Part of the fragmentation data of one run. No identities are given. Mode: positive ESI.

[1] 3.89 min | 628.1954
207.0321:5 223.0630:23 266.9985:16 281.0518:17 297.0831:7 341.0170:16 355.0697:83 371.1013:100 429.0898:15 445.1192:29 593.1580:9 611.1670:8 628.1936:91

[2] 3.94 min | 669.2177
59.0625:10 219.1706:3 279.0863:3 279.1059:1 279.1559:1 279.1805:1 301.1348:1 413.2484:2 413.2793:1 438.8259:1 528.7987:1 608.8448:2 609.3512:1 625.1222:1 652.3275:1 652.3638:2 667.1010:1 669.2197:100

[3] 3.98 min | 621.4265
59.0628:5 184.0742:25 413.2712:2 526.2166:3 543.1774:1 561.3421:1 568.3336:1 577.2919:1 586.3110:1 603.4282:1 604.3131:1 604.4745:4 619.5127:1 621.4243:100

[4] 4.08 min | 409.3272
149.0226:51 150.0261:24 167.0329:8 168.0359:4 279.1577:3 280.1623:5 392.2867:54 409.3273:100

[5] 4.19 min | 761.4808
179.1063:3 184.0723:13 219.1732:56 688.3994:3 744.4591:9 761.4808:100

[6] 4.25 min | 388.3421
101.0606:7 111.0435:12 129.0543:41 147.0643:13 241.1790:13 259.1890:18 371.3126:100

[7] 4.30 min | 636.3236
589.2817:10 619.2913:100 636.3215:15

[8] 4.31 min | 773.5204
184.0758:4 219.1664:1 301.1396:2 383.1345:4 383.3231:2 413.2621:13 495.2798:3 588.2631:1 658.5692:2 669.2560:1 691.4252:3 713.4380:6 729.1841:2 755.4611:1 755.5280:4 755.6356:1 756.5836:2 773.5225:100

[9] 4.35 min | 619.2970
104.1130:1 117.0091:2 361.1722:1 413.2736:1 463.1941:1 533.2118:4 560.3118:4 563.2173:4 589.2891:16 619.2908:100

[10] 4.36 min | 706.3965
88.1129:21 184.0737:100 301.1374:12 302.1388:8 316.1899:14 413.2763:28 428.2861:17 521.3135:19 547.4773:14 591.5193:43 591.5572:12 591.5849:10 646.2261:8 662.1421:8 671.3790:9 689.3926:19 689.4750:35 704.2316:11

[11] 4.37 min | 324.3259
149.0227:30 205.0853:13 279.0974:2 279.1577:25 324.3247:100

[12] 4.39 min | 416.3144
88.1135:18 119.0873:8 120.0907:6 129.0532:6 135.0800:40 175.1133:7 191.1410:25 193.1217:18 247.2047:19 249.1817:8 287.1636:29 303.1487:5 343.2263:45 367.3134:5 381.2644:4 399.2741:9 399.3452:49 416.3129:100

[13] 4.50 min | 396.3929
59.0632:83 118.1240:3 351.3405:6 354.2930:3 379.3383:5 379.3632:4 396.3950:100

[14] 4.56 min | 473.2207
147.0198:10 165.0298:5 305.0327:5 361.0951:11 417.1583:100 473.2214:53

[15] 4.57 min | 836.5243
337.2718:61 361.2715:3 385.2736:45 651.5322:4 801.4962:3 819.5155:35 836.5266:100

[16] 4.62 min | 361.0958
91.0531:4 106.0528:4 117.0107:3 141.0663:3 147.0205:5 159.0786:6 164.0737:6 210.9896:2 215.1420:10 223.0529:13 228.9934:3 249.0755:2 279.1193:10 300.9277:3 301.1390:22 305.0368:23 325.2285:2 361.0934:100

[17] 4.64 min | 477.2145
215.1416:9 223.0514:14 271.2043:17 279.1149:26 305.0333:15 335.1772:54 361.0972:38 417.1594:100 477.2164:8

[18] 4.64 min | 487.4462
59.0631:27 88.1127:4 97.0779:4 427.2532:23 469.3541:19 487.4431:100

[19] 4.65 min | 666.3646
509.1852:10 565.2452:8 621.3088:84 666.3663:100

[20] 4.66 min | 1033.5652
413.2658:34 643.2913:64 1033.5696:100

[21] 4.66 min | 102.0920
60.0467:100 60.0832:13 102.0915:77

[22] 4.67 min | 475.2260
147.0198:6 148.0228:5 363.1046:7 417.1612:11 418.1618:26 419.1622:100 475.2216:60

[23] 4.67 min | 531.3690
59.0620:11 119.0845:9 263.1255:1 377.0836:1 397.1948:3 397.2201:2 413.2753:3 496.4116:2 531.3687:100

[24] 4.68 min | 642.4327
119.0856:5 385.2925:7 505.3515:12 512.1884:9 513.1981:9 568.2567:4 569.2547:9 624.3203:7 625.3217:100 625.4090:31 642.4390:18

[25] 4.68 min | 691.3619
71.0618:8 301.1407:11 413.2671:34 576.4999:5 691.3593:100

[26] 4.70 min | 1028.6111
509.1833:4 565.2474:7 621.3075:100 638.3351:43 1028.6091:16

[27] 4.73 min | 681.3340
223.0522:5 271.2061:8 279.1147:9 335.1777:15 453.1231:13 509.1846:39 565.2476:49 621.3091:100 622.3221:7

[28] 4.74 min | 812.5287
184.0711:18 207.9985:5 337.2721:100 339.2913:9 359.2541:6 361.2754:72 374.2780:5 392.2835:5 627.5317:52 777.4843:11 777.5155:7 777.5970:4 794.4957:5 794.6614:9 795.5145:53

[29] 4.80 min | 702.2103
223.0626:8 267.0003:5 281.0512:8 297.0813:6 341.0185:15 355.0704:33 371.1006:37 429.0884:27 445.1204:28 643.2905:36 644.2943:82 667.1733:9 702.2153:100

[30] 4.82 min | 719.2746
97.0757:1 99.0927:3 184.0729:1 301.1395:5 325.0908:1 367.0982:1 441.2968:13 578.5167:1 603.5291:1 604.5341:5 643.3048:1 659.2578:3 701.5495:1 719.2773:100

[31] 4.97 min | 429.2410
59.0618:1 88.1124:1 165.0901:1 247.2303:1 308.9787:1 368.9241:1 371.1640:1 383.3294:3 383.3470:2 411.3583:1 412.3790:2 412.3931:1 429.2385:100

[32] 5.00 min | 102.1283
60.0467:100 60.0829:18 102.1268:63

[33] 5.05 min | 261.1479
98.9748:100 99.9767:13 140.0085:59 140.9972:10 158.9941:27 159.0299:59 160.0023:71 160.0280:11 160.0397:16 200.0542:31 200.9605:18 201.0586:18

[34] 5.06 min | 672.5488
119.0862:1 307.2399:2 335.2429:3 386.2966:3 387.3029:1 396.2949:1 414.2959:4 414.3190:1 415.2841:2 432.3100:18 503.3531:2 519.3703:2 521.3766:3 637.4837:2 655.4303:1 655.4509:4 655.4776:3 672.5558:100

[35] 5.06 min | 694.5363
74.0974:2 301.1386:1 413.2580:1 414.2725:2 415.2660:1 579.5300:12 621.3197:1 694.5341:100

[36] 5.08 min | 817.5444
163.1109:4 179.1067:2 219.1733:14 364.1868:2 470.2269:5 526.2903:7 576.2670:6 632.3334:15 688.3930:48 744.4590:19 800.5167:10 817.5453:100

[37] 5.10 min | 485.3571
132.1419:2 256.2600:20 425.3149:2 425.3362:14 436.3902:1 436.4026:3 468.4007:2 485.3555:100

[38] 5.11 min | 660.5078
184.0719:100 519.4370:4 660.5082:71

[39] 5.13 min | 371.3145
59.0632:100 69.0721:12 71.0886:12 83.0473:22 101.0552:14 101.0676:19 111.0483:61 129.0550:77 147.0635:23 259.1913:15 266.9862:16 267.0012:24 268.9732:31 336.3281:44 354.3216:99 355.0857:27 355.2076:36 356.2291:18

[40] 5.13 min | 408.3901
149.0231:100 167.0352:14 279.1602:11 391.2838:55 391.3697:5 408.3938:35

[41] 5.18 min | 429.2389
59.0631:1 62.0653:1 165.0907:2 380.3622:2 383.3202:3 383.3417:2 384.3824:20 411.3942:1 412.3781:2 429.2393:100

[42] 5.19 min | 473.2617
59.0630:22 413.2629:93 414.2617:17 417.1439:9 417.1724:11 473.2601:100

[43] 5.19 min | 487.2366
97.0765:7 147.0213:10 165.0266:7 301.1324:7 361.0927:8 361.1111:4 417.1540:100 431.2698:17 487.2370:62

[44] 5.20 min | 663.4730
59.0625:6 184.0782:2 185.0727:1 385.3763:1 413.2571:1 495.2576:2 548.4709:2 551.3309:3 559.8004:1 607.3901:2 646.4213:1 661.2594:1 661.3483:1 663.4713:100

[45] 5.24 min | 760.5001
184.0720:58 575.5011:100 619.4719:13 760.4911:50

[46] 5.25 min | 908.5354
723.5302:30 823.5032:1 908.5333:100

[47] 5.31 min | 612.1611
207.0318:15 223.0597:17 223.0762:3 265.0235:4 281.0525:81 297.0831:39 299.0597:20 355.0691:77 371.0886:4 371.1100:4 373.0821:16 595.1083:6 595.1345:24 612.1594:100

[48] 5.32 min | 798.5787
149.0221:11 167.0323:4 279.1591:6 391.2804:100 408.3137:4 615.4983:5 711.4188:5 739.4792:8

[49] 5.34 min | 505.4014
59.0629:18 488.3382:2 503.8469:1 505.3988:100

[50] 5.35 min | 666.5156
184.0733:5 590.4510:6 608.4626:98 621.3430:100 666.5165:23

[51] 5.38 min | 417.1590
57.0765:1 111.0438:2 147.1183:4 159.0778:1 223.0573:5 227.0901:2 229.0001:10 243.1747:2 267.1739:3 271.2032:1 279.1105:6 284.1663:1 305.0392:8 335.1240:3 335.1722:4 361.0934:10 400.3604:5 417.1557:100

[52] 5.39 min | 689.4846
59.0634:45 133.0858:20 184.0705:65 184.0842:23 393.2913:61 457.3795:25 503.2993:52 574.4969:55 587.1849:28 621.3506:53 621.3625:48 631.4489:19 631.4594:39 631.4810:19 654.5369:49 672.4876:60 678.4962:100 678.5210:59

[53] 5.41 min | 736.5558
184.0724:14 595.4727:6 678.5068:100

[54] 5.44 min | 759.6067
184.0721:26 574.4845:6 701.5605:100

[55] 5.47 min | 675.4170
184.0727:18 264.2654:2 265.2687:1 397.3162:1 493.4866:2 494.4735:2 495.4785:2 533.4586:1 615.2030:2 657.5380:4 657.5846:1 675.4186:100

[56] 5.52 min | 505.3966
59.0623:35 115.0939:2 392.2907:2 400.9268:3 503.7947:2 505.3955:100

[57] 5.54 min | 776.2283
207.0371:2 223.0632:4 267.0012:3 281.0533:8 297.0873:7 341.0157:9 355.0684:26 371.1002:31 389.1171:3 415.0330:3 429.0856:15 445.1164:18 503.1008:7 519.1489:4 717.4383:3 741.1860:9 741.2144:6 776.2308:100

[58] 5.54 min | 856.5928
59.0612:2 71.0627:2 184.0749:4 208.0018:6 392.2730:2 393.2865:1 579.5355:5 649.5226:3 671.4977:21 755.5416:4 761.5022:3 769.4686:12 776.6107:1 797.4793:2 838.6359:2 839.4576:2 853.7414:1 856.5843:100

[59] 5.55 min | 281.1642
149.0219:59 150.0259:72 151.0273:100 206.0885:6 207.0922:16 281.1626:20

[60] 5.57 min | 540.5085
59.0628:100 135.1178:7 487.4352:38 505.3794:26 505.4508:13 523.1328:26 523.4202:52 523.4977:52

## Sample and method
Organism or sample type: Mus musculus
Material: sciatic nerve
Time: 16 weeks of age
Treatment: high-fat diet plus streptozotocin
Strain: C57BL/6
Title: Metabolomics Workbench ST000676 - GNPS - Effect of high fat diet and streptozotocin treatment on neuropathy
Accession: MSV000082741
